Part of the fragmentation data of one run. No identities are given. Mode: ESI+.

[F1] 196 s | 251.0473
-----
233.085;100
181.110;83
175.167;24
205.094;24
215.174;13
234.225;12
137.122;11
158.996;11
177.132;10
193.050;9
171.109;9
191.162;9
176.126;8
169.058;7
135.138;7
155.054;6
206.206;6
167.077;5
101.066;5
97.086;5
151.181;5
195.114;5
163.171;4
189.078;4
187.213;4
-----

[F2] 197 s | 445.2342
-----
427.273;100
428.357;53
409.141;42
338.986;36
295.133;29
429.170;22
333.107;21
389.140;20
436.665;20
355.816;18
426.459;17
403.053;16
412.401;16
387.211;15
192.029;15
413.260;14
360.181;13
306.270;13
409.947;13
324.173;13
315.075;12
357.156;12
346.872;12
296.180;12
246.038;11
221.116;10
417.008;10
400.408;9
-----

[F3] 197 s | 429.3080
-----
411.189;100
353.329;59
412.169;50
323.247;48
292.957;45
371.011;26
344.113;26
393.289;17
331.395;16
385.076;14
262.982;14
319.213;14
289.134;13
397.326;13
317.027;12
401.723;12
369.130;11
187.128;11
326.067;10
410.025;10
327.190;9
228.263;8
277.092;8
294.003;8
309.156;8
305.192;8
357.099;7
334.984;7
-----

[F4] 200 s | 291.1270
-----
216.982;100
235.022;73
259.035;31
273.068;26
184.984;24
-----

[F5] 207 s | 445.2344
-----
409.038;100
427.319;86
413.314;36
333.172;36
382.237;28
387.326;28
385.146;25
426.271;25
313.379;24
362.285;24
315.250;20
295.318;19
221.020;18
355.203;18
309.144;17
383.251;17
401.135;17
325.293;16
437.161;16
343.230;15
428.244;14
314.241;14
250.102;13
389.429;13
253.192;12
417.472;12
358.102;11
403.893;11
-----

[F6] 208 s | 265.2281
-----
192.096;100
176.085;61
220.143;37
72.105;36
177.094;21
206.116;7
247.162;5
183.118;4
-----

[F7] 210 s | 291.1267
-----
259.061;100
217.023;44
273.049;14
184.991;10
157.080;5
-----

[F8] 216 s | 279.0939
-----
195.065;100
173.071;34
89.023;30
133.027;22
177.067;21
261.248;17
204.965;10
151.060;6
135.027;6
219.047;6
217.168;5
262.156;5
94.052;4
191.127;4
243.255;4
-----

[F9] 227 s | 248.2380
-----
124.078;100
156.185;91
125.133;54
230.221;29
231.060;18
163.144;15
107.046;15
100.127;14
216.229;13
136.124;12
166.154;10
115.103;10
186.838;8
233.191;7
186.171;7
178.176;6
164.192;5
192.216;4
-----

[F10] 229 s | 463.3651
-----
376.220;100
445.220;33
446.162;19
343.146;12
453.682;11
403.072;10
454.747;9
377.096;9
301.157;8
405.077;8
279.198;7
403.945;6
417.355;6
249.123;5
320.030;5
389.926;5
357.355;5
313.151;5
319.068;4
359.180;4
401.268;4
-----

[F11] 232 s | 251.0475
-----
233.226;100
215.205;41
209.197;39
221.216;24
195.080;23
205.079;21
193.219;18
175.049;17
191.218;15
115.072;14
125.117;13
223.184;12
138.140;10
210.153;10
133.165;9
99.012;8
179.147;8
178.149;8
206.244;6
137.047;5
183.173;5
128.107;5
139.043;5
169.218;4
59.030;4
-----

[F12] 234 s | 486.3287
-----
469.299;100
385.200;30
235.074;19
217.216;14
173.071;10
103.021;9
279.083;8
468.205;5
133.094;4
-----

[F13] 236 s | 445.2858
-----
387.234;100
281.063;21
427.303;14
428.312;9
332.988;7
360.206;6
386.018;5
-----

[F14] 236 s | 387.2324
-----
281.148;100
369.329;95
105.106;81
370.245;41
329.207;37
327.290;36
368.707;33
351.354;22
347.177;21
257.204;19
285.219;14
346.021;13
263.046;12
197.089;11
297.216;11
349.194;10
359.378;10
256.250;10
344.023;10
301.168;9
295.271;9
288.178;9
305.133;9
152.968;9
280.207;9
307.679;9
241.058;9
238.083;7
-----

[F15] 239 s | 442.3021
-----
425.282;100
341.185;33
173.122;15
235.117;9
217.125;9
103.058;9
424.041;6
-----

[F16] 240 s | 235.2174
-----
193.910;100
118.094;30
217.213;26
151.127;13
192.776;8
177.151;8
175.216;7
132.149;6
173.136;5
207.214;4
133.124;4
-----

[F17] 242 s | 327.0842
-----
194.010;100
116.071;56
327.080;17
-----

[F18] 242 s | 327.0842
-----
116.024;100
193.979;84
309.237;12
267.087;11
184.997;8
-----

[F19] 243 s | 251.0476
-----
233.175;100
215.273;40
193.083;30
155.182;18
195.213;17
175.044;13
207.094;12
117.153;12
223.206;11
192.058;11
210.023;10
173.187;9
205.137;9
109.134;6
94.055;6
115.130;4
-----

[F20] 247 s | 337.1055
-----
319.211;100
301.252;38
319.964;37
103.026;29
230.045;29
279.001;28
253.125;26
235.129;23
276.205;20
204.027;18
275.140;15
293.279;12
238.244;12
177.086;11
169.185;9
287.182;9
318.350;9
295.100;8
302.362;8
135.096;8
294.340;8
283.332;8
166.891;8
304.151;7
154.133;7
308.369;7
133.091;6
296.291;6
-----

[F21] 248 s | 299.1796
-----
281.129;100
253.140;53
239.236;38
217.090;34
282.222;30
280.256;16
199.116;16
267.293;14
263.265;12
264.257;11
243.175;10
123.042;9
225.215;9
240.275;9
255.168;8
272.041;7
237.119;7
251.008;5
250.233;5
216.153;5
207.260;5
-----

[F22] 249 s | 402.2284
-----
384.424;100
344.299;94
385.345;78
366.362;31
343.274;31
356.283;21
345.222;18
361.061;18
145.034;17
303.250;14
357.004;13
334.344;12
175.054;10
342.094;10
198.107;10
165.115;9
282.352;9
322.184;9
261.210;8
258.319;8
368.082;7
105.087;7
383.404;6
247.152;6
262.161;6
374.307;5
298.356;5
257.240;5
-----

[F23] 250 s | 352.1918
-----
334.164;100
335.189;63
316.207;52
171.148;41
217.243;26
294.111;25
220.030;24
113.079;21
268.276;20
173.159;19
219.053;18
276.289;18
306.215;15
296.260;14
172.196;12
218.163;12
175.152;12
292.054;11
212.007;9
210.003;9
278.253;9
321.051;9
295.150;9
291.236;8
117.061;8
265.230;8
320.055;8
241.039;8
-----

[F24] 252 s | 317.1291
-----
299.144;100
271.235;75
253.195;31
150.056;24
281.226;21
239.167;17
243.305;13
188.209;13
300.313;13
199.167;12
257.203;11
285.035;11
149.152;10
229.261;8
193.231;8
211.266;8
244.156;7
217.072;7
185.233;6
233.204;6
223.212;6
247.290;6
235.172;6
218.162;5
147.167;5
275.343;5
245.179;5
137.110;5
-----

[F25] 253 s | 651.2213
-----
593.143;100
633.296;48
634.341;34
501.472;26
608.058;26
591.156;25
337.045;22
385.725;20
227.025;19
544.389;18
615.088;17
327.111;16
642.067;14
593.997;13
331.221;13
547.297;13
497.328;12
561.479;12
537.182;11
476.212;10
530.263;10
379.345;10
471.333;9
293.312;9
567.078;9
248.193;9
568.763;9
345.079;8
-----

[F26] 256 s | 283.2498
-----
266.196;100
116.077;76
265.152;53
248.186;41
251.158;11
247.270;8
241.287;7
109.108;7
118.044;5
227.122;5
210.105;5
213.171;4
201.107;4
194.064;4
199.170;4
177.135;4
223.212;4
135.126;4
-----

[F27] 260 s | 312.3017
-----
238.880;100
225.203;96
274.290;89
175.877;86
98.079;80
195.768;77
200.125;75
230.074;75
-----

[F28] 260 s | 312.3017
-----
295.231;100
294.253;93
270.121;45
266.214;15
178.061;13
268.327;10
267.274;8
151.152;7
252.104;7
253.214;7
180.212;7
255.125;7
276.217;6
225.144;6
184.104;6
271.004;5
82.082;5
98.089;5
-----

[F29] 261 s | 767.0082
-----
749.788;100
476.216;99
564.320;85
740.547;84
432.272;74
520.428;72
221.047;57
608.254;55
696.433;54
652.540;42
748.882;39
371.248;37
207.830;35
353.098;33
243.026;33
388.247;28
750.457;27
415.250;26
503.315;25
177.001;22
713.820;21
459.246;20
731.321;20
265.129;20
661.058;20
529.345;20
747.329;20
565.345;19
-----

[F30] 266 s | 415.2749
-----
117.023;100
357.197;50
119.077;18
356.342;12
355.062;7
398.335;6
133.141;5
383.362;4
-----

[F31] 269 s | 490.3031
-----
473.328;100
472.315;31
389.277;15
173.132;15
150.984;15
235.255;12
417.933;11
398.078;11
470.469;10
369.269;10
458.345;10
356.068;10
357.167;9
445.040;9
355.130;7
455.266;6
464.116;6
170.120;6
288.186;6
311.281;6
452.701;5
191.201;4
122.134;4
-----

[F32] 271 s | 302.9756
-----
302.976;100
166.986;48
197.951;6
198.958;3
-----

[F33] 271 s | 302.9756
-----
285.288;100
257.301;49
72.089;42
286.222;18
284.306;18
153.162;17
243.227;13
215.197;12
241.167;10
205.251;9
245.098;8
294.146;8
133.150;7
247.141;5
202.165;5
243.944;5
198.007;4
-----

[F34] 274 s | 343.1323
-----
240.252;100
132.044;27
325.231;19
194.056;10
243.244;6
-----

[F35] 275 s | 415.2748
-----
117.001;100
357.144;54
397.370;14
355.883;9
119.060;8
373.999;7
398.317;5
133.012;5
-----

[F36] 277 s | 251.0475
-----
233.155;100
215.199;31
123.151;20
209.112;16
195.226;14
137.119;9
205.172;8
193.238;7
113.040;7
169.165;7
138.130;6
223.267;6
167.182;6
179.014;6
115.024;6
149.161;5
175.212;5
214.273;5
165.122;5
127.129;5
209.859;4
-----

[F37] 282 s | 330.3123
-----
175.015;100
186.058;98
272.259;94
145.104;70
231.079;59
203.059;36
200.153;36
197.894;31
117.923;30
91.077;28
95.872;28
-----

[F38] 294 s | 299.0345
-----
132.048;100
100.076;53
-----

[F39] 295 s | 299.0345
-----
132.004;100
100.086;15
281.235;14
253.225;8
-----

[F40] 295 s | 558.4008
-----
541.332;100
429.170;47
235.065;27
245.158;25
201.133;20
540.683;14
279.079;11
191.019;8
133.093;6
177.053;5
411.224;4
-----

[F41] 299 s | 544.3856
-----
533.109;100
535.293;49
483.424;35
527.330;32
227.216;18
536.189;14
487.239;13
482.555;10
450.906;8
417.773;8
503.284;8
526.276;7
431.167;5
415.332;5
357.209;5
-----

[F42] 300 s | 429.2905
-----
117.073;100
371.204;58
411.340;21
370.188;16
393.281;12
412.278;11
388.145;8
383.275;7
284.948;7
397.359;5
369.077;5
285.990;4
-----

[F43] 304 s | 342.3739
-----
261.018;100
325.240;71
282.333;68
300.266;27
296.300;26
286.257;23
230.286;15
310.002;15
257.041;14
242.211;13
267.209;12
109.126;12
268.261;10
234.059;10
239.261;10
167.918;10
284.997;9
315.237;8
194.009;7
223.241;7
297.336;7
233.276;6
124.008;6
224.135;5
240.228;5
209.011;5
294.220;5
264.209;5
-----

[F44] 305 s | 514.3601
-----
497.295;100
385.182;44
235.070;19
245.123;17
201.128;17
279.125;5
-----

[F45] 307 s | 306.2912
-----
288.044;100
207.226;98
289.202;77
250.111;30
278.219;29
274.091;24
226.174;21
125.011;17
179.082;16
263.131;13
221.082;13
268.245;12
195.237;10
244.119;10
224.212;10
126.024;8
269.120;8
177.190;7
245.209;6
271.112;5
165.106;5
178.054;5
171.088;5
106.002;4
-----

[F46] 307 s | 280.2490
-----
263.237;100
245.227;61
178.924;55
259.820;40
240.178;33
224.952;30
129.103;29
269.243;29
120.020;28
-----

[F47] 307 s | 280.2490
-----
263.151;100
245.153;32
262.105;13
137.157;5
205.166;5
206.095;4
181.068;4
-----

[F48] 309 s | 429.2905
-----
117.049;100
371.197;39
370.324;14
369.355;5
388.242;4
-----

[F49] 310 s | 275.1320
-----
173.032;100
215.099;57
242.884;31
200.901;28
199.208;5
87.107;4
155.107;4
-----

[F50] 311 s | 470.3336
-----
453.196;100
341.091;36
201.108;15
245.114;11
235.042;11
102.982;9
279.076;4
-----

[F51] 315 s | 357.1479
-----
339.322;100
265.319;54
325.353;43
329.229;41
301.235;39
341.103;39
348.757;33
313.293;28
283.338;21
312.191;21
311.268;18
295.300;16
279.266;15
257.260;13
296.985;12
233.289;11
247.254;11
143.027;10
298.204;10
342.038;9
109.078;9
157.192;9
172.181;9
275.160;9
240.302;9
287.153;9
256.253;8
181.188;8
-----

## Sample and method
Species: Homo sapiens
MS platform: LTQ Orbitrap Velos
Strain: HEK293T-ACE2
Treatment: SARS-CoV-2 infection (USA-WA1/2020)
Material: cells
Data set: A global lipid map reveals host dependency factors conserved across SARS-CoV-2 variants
